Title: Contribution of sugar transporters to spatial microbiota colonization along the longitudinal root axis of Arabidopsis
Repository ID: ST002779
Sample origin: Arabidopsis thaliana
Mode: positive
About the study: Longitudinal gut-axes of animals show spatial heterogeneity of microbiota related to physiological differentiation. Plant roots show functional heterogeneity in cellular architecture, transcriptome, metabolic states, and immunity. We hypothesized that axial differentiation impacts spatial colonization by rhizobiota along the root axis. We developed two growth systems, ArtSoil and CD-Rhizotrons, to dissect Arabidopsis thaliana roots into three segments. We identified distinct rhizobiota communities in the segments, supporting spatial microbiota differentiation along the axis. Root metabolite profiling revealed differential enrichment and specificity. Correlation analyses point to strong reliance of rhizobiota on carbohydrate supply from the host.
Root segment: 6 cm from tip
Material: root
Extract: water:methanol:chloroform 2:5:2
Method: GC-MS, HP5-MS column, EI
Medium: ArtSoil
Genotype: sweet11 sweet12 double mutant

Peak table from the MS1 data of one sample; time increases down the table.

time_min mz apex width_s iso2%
5.41 207.0 1.3e4 2 12
5.41 265.0 1.2e4 1 19
5.41 205.0 9.7e3 1 -
5.41 249.0 8.1e3 1 -
5.41 175.0 7.7e3 1 -
5.41 189.0 4.1e3 1 -
5.41 251.0 3.9e3 1 15
5.41 159.1 7.7e3 2 -
5.41 262.1 6.2e3 1 -
5.43 140.0 2.7e3 1 -
5.44 160.0 9.0e3 1 -
5.47 126.0 1.3e4 2 -
5.47 93.0 6.6e3 1 -
5.47 216.0 1.0e4 1 -
5.47 61.0 4.9e3 2 -
5.48 132.1 1.1e4 2 -
5.51 70.1 1.5e4 2 -
5.51 84.1 1.1e4 2 -
5.51 99.1 9.6e3 1 -
5.51 98.1 6.9e3 2 -
5.51 112.1 3.7e3 2 -
5.52 142.1 9.2e3 1 -
5.52 120.1 2.6e3 1 -
5.52 121.0 5.3e3 1 -
5.53 235.1 4.3e3 1 21
5.54 155.0 5.8e3 1 -
5.54 81.0 5.8e3 2 -
5.55 161.0 2.7e3 2 -
5.56 89.0 1.0e4 2 -
5.58 207.0 9.4e3 2 17
5.58 251.0 2.9e3 1 -
5.58 223.0 2.0e3 1 22
5.60 128.0 8.3e3 2 -
5.64 157.0 3.1e3 2 -
5.64 129.0 3.0e3 2 -
5.64 265.0 2.4e3 1 21
5.64 144.0 2.7e3 2 -
5.64 116.0 2.6e3 2 -
5.66 98.1 5.7e3 1 -
5.66 112.1 3.1e3 2 -
5.66 82.0 2.4e3 2 -
5.67 85.1 1.9e4 1 -
5.67 84.1 9.5e3 2 -
5.67 83.1 3.2e3 2 -
5.67 99.1 2.9e3 2 -
5.69 104.0 1.5e4 1 -
5.69 89.0 1.3e4 2 -
5.69 119.0 9.8e3 1 -
5.72 84.1 5.9e3 2 -
5.72 99.1 4.4e3 2 -
5.75 70.1 1.7e4 2 -
5.75 113.1 1.2e4 1 -
5.75 112.1 7.9e3 2 -
5.75 156.1 2.3e3 1 -
5.76 155.0 2.0e3 3 -
5.79 111.0 2.0e3 3 -
5.79 129.1 4.6e3 2 -
5.80 99.1 6.3e3 2 -
5.80 87.0 4.1e3 2 -
5.80 83.0 2.6e3 2 -
5.80 98.1 4.3e3 2 -
5.85 250.9 3.6e3 1 -
5.86 98.0 2.7e3 3 -
5.87 150.0 2.9e3 2 -
5.87 175.1 1.6e4 2 7
5.87 86.0 7.3e3 2 -
5.87 160.0 5.0e3 2 7
5.87 219.0 3.1e3 1 -
5.87 129.0 2.3e3 2 -
5.87 142.0 2.1e3 2 -
5.89 115.0 4.1e3 2 -
5.94 83.0 2.9e3 2 -
5.95 122.0 1.0e4 1 12
5.95 136.0 8.1e3 2 -
5.95 97.0 3.7e3 2 -
5.95 146.1 3.4e3 8 -
5.95 137.0 2.2e3 2 -
5.95 197.0 2.9e3 1 -
5.95 241.0 2.9e3 1 -
5.95 120.0 2.4e3 2 -
5.95 96.0 2.1e3 3 -
5.97 181.0 1.1e4 1 -
5.97 112.0 5.6e3 2 -
5.97 140.0 3.4e3 1 -
5.97 139.0 2.6e3 1 -
5.97 191.9 2.5e3 1 -
5.97 180.0 2.5e3 1 -
5.97 191.0 9.5e3 2 -
5.97 279.0 5.6e3 1 -
5.97 193.0 3.7e3 1 -
5.97 246.9 3.3e3 1 -
5.97 189.0 2.9e3 2 -
5.97 176.9 2.5e3 1 -
5.97 263.0 2.3e3 1 -
5.97 280.0 2.0e3 1 -
5.99 171.1 3.9e3 1 -
6.00 154.0 5.4e3 1 -
6.00 113.1 5.1e3 2 -
6.00 115.0 3.5e3 3 -
6.04 98.0 1.8e4 2 -
6.06 146.1 3.6e3 7 -
6.10 174.0 9.9e3 1 5
6.10 115.0 3.1e3 2 -
6.11 228.0 5.9e3 1 5
6.11 128.1 5.0e3 2 -
6.11 97.1 4.9e3 2 -
6.13 98.1 5.1e3 2 -
6.14 83.1 3.2e3 3 -
6.14 170.1 2.7e3 1 -
6.14 70.1 1.6e4 3 -
6.14 84.1 1.6e4 2 -
6.14 113.1 1.2e4 2 -
6.14 99.1 6.8e3 2 -
6.14 166.0 2.3e3 2 -
6.14 151.0 8.0e3 1 9
6.16 112.1 6.5e3 3 -
6.17 177.0 4.0e3 1 -
6.17 140.0 3.1e3 2 -
6.17 205.0 2.7e3 1 -
6.17 279.0 1.3e4 1 26
6.17 189.0 7.7e3 1 -
6.17 193.0 7.2e3 1 11
6.17 247.0 6.0e3 1 -
6.17 263.0 4.8e3 1 -
6.17 265.0 3.5e3 2 -
6.17 146.0 3.1e3 3 -
6.17 175.0 3.1e3 1 -
6.17 211.0 2.4e3 1 -
6.17 190.0 2.3e3 1 -
6.17 96.0 2.2e3 2 -
6.17 174.1 9.3e3 1 -
6.19 256.0 2.1e3 1 -
6.19 187.0 4.9e3 2 -
6.19 145.0 2.9e3 2 -
6.19 186.0 2.8e3 2 -
6.20 85.1 1.7e4 2 -
6.20 84.1 5.6e3 2 -
6.20 113.1 4.4e3 2 -
6.20 99.1 3.5e3 2 -
6.22 66.9 3.8e3 2 -
6.22 61.0 3.2e3 2 -
6.23 133.0 1.9e4 2 -
6.23 88.1 1.4e4 2 -
6.23 101.0 6.3e3 1 -
6.23 102.0 4.6e3 2 -
6.23 87.0 3.6e3 2 -
6.23 115.0 3.3e3 2 -
6.23 88.9 3.2e3 2 -
6.23 129.0 4.6e3 2 -
6.23 175.0 2.8e3 1 -
6.23 203.0 2.8e3 1 -
6.28 285.0 3.7e3 1 -
6.29 174.1 8.0e3 1 -
6.30 221.0 4.0e3 2 24
6.31 197.1 2.6e3 1 -
6.31 251.0 2.6e3 1 -
6.32 146.0 2.6e3 1 -
6.32 117.0 1.5e4 2 -
6.32 132.0 7.4e3 2 -
6.32 129.0 5.1e3 2 -
6.32 145.0 2.6e3 2 -
6.33 116.0 2.1e3 2 -
6.36 105.0 4.4e3 2 -
6.38 177.0 1.3e4 1 12
6.38 205.0 1.2e4 1 -
6.38 133.0 8.7e3 2 -
6.38 161.1 5.2e3 1 -
6.38 81.0 3.2e3 1 -
6.39 207.0 1.5e4 2 23
6.39 281.1 5.9e3 1 15
6.39 192.9 4.3e3 2 17
6.39 237.0 4.3e3 2 -
6.39 191.0 2.6e3 2 -
6.41 146.1 3.2e3 2 -
6.44 173.1 3.7e3 2 -
6.45 129.0 3.0e3 3 -
6.46 201.1 9.5e3 1 5
6.46 117.0 6.2e3 2 -
6.46 145.0 5.4e3 2 -
6.46 160.0 5.4e3 2 11
6.46 98.1 3.9e3 2 -
6.46 83.1 3.4e3 2 -
6.46 144.0 3.2e3 2 -
6.51 154.0 6.4e3 1 -
6.51 146.1 4.7e3 2 -
6.53 170.0 6.8e3 1 6
6.53 120.0 2.3e3 1 -
6.53 217.1 6.5e3 1 10
6.54 102.0 2.2e3 2 -
6.58 117.0 4.7e3 2 -
6.58 173.0 4.6e3 1 -
6.58 155.0 2.9e3 1 -
6.58 154.0 9.8e3 1 -
6.62 187.1 5.0e3 3 -
6.63 83.1 1.5e4 1 -
6.63 145.0 9.6e3 1 -
6.63 117.0 9.2e3 2 -
6.63 143.0 6.1e3 2 -
6.63 160.1 4.1e3 2 -
6.63 111.0 3.7e3 2 -
